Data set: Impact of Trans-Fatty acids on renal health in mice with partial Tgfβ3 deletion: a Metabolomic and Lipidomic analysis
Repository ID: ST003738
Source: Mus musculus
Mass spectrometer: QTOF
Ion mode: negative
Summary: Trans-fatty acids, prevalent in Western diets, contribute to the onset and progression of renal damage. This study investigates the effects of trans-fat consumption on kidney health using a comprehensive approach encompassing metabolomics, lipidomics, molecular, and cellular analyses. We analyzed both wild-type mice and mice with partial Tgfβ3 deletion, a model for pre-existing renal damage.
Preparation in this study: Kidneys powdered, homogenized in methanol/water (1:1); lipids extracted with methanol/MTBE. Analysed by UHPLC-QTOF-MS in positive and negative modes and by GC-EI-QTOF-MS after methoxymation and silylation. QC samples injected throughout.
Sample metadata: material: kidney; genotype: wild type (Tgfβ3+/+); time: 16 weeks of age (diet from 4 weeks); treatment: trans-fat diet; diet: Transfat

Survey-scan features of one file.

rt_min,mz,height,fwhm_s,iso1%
16.59,912.533,1.9e3,25,-
16.59,948.496,1.5e3,20,55
16.59,746.508,1.4e3,17,-
16.59,938.486,1.3e3,7,-
16.59,848.532,1.1e3,18,-
16.59,121.029,9.6e2,8,-
16.60,881.503,1.6e3,20,-
16.60,327.184,1.1e3,184,-
16.60,352.860,1.1e3,10,-
16.60,850.470,9.6e2,13,79
16.62,820.544,2.7e3,27,-
16.62,990.708,2.7e3,15,63
16.62,963.460,1.8e3,17,-
16.62,122.931,9.4e2,16,-
16.64,844.606,1.2e3,7,-
16.64,1016.573,1.1e3,23,-
16.65,145.897,1.1e3,54,-
16.67,871.599,1.2e3,18,-
16.67,225.007,1.2e3,32,-
16.67,796.551,1.0e3,9,-
16.69,976.131,3.6e3,120,86
16.69,926.510,1.1e3,44,-
16.69,202.929,9.9e2,30,-
16.69,150.010,9.8e2,75,-
16.69,750.397,9.4e2,6,-
16.70,868.609,1.4e3,30,69
16.70,703.474,1.3e3,12,-
16.70,738.369,1.1e3,9,-
16.70,781.953,9.1e2,41,-
16.72,858.525,2.1e3,53,-
16.72,729.560,1.9e3,26,-
16.72,161.894,1.1e3,11,-
16.74,844.650,3.8e3,14,58
16.74,748.398,2.0e3,14,49
16.74,729.474,1.8e3,19,-
16.74,758.425,1.3e3,14,-
16.75,798.645,1.9e3,12,54
16.75,912.636,9.1e2,12,-
16.77,754.492,1.9e3,20,-
16.77,352.860,1.0e3,5,-
16.79,788.385,2.5e3,26,48
16.79,780.492,2.4e3,22,30
16.79,799.416,2.3e3,24,-
16.79,872.681,1.5e3,25,-
16.79,376.928,1.3e3,117,-
16.79,1088.923,9.3e2,276,-
16.80,1032.719,2.6e3,14,71
16.80,221.025,1.1e3,116,-
16.82,753.490,3.3e3,20,-
16.82,800.412,2.1e3,27,-
16.82,986.711,1.1e3,10,70
16.84,874.603,3.4e3,17,-
16.84,932.597,2.9e3,43,-
16.84,822.576,1.1e3,59,-
16.84,96.939,1.1e3,20,-
16.84,876.605,1.1e3,9,-
16.85,808.441,4.2e3,21,51
16.87,765.516,1.5e3,28,-
16.87,804.491,1.4e3,19,-
16.87,814.548,1.1e3,9,-
16.87,818.613,1.1e3,9,-
16.89,876.677,2.0e3,13,59
16.89,875.605,1.8e3,23,-
16.89,824.413,1.5e3,17,-
16.89,794.462,1.5e3,23,53
16.89,966.618,1.3e3,28,-
16.89,1009.553,1.3e3,50,86
16.89,722.509,1.1e3,13,-
16.89,628.544,9.3e2,7,-
16.90,835.619,3.3e3,43,-
16.90,737.491,2.6e3,13,56
16.90,777.489,2.5e3,15,42
16.90,801.561,1.6e3,27,-
16.90,57.951,1.0e3,27,-
16.92,706.563,1.3e3,10,-
16.92,980.530,1.1e3,54,-
16.92,130.943,9.7e2,18,-
16.92,801.415,9.2e2,14,-
16.94,688.588,3.9e3,14,46
16.94,822.414,3.0e3,19,49
16.94,803.489,2.8e3,16,-
16.94,933.601,2.0e3,39,-
16.94,902.600,1.5e3,35,-
16.94,818.462,1.4e3,14,-
16.94,751.493,1.3e3,22,-
16.94,655.563,1.3e3,7,-
16.94,248.966,1.2e3,73,-
16.94,819.612,1.2e3,21,-
16.94,930.569,1.1e3,17,-
16.94,720.511,1.1e3,8,-
16.94,1042.554,9.2e2,24,-
16.95,975.571,1.5e3,39,61
16.95,769.621,1.3e3,36,66
16.95,884.590,1.1e3,18,-
16.95,960.589,1.1e3,27,-
16.95,225.006,1.1e3,23,-
16.95,1025.663,9.3e2,13,-
16.95,879.516,9.3e2,34,-
16.97,969.581,1.5e3,40,-
16.97,812.385,1.5e3,19,-
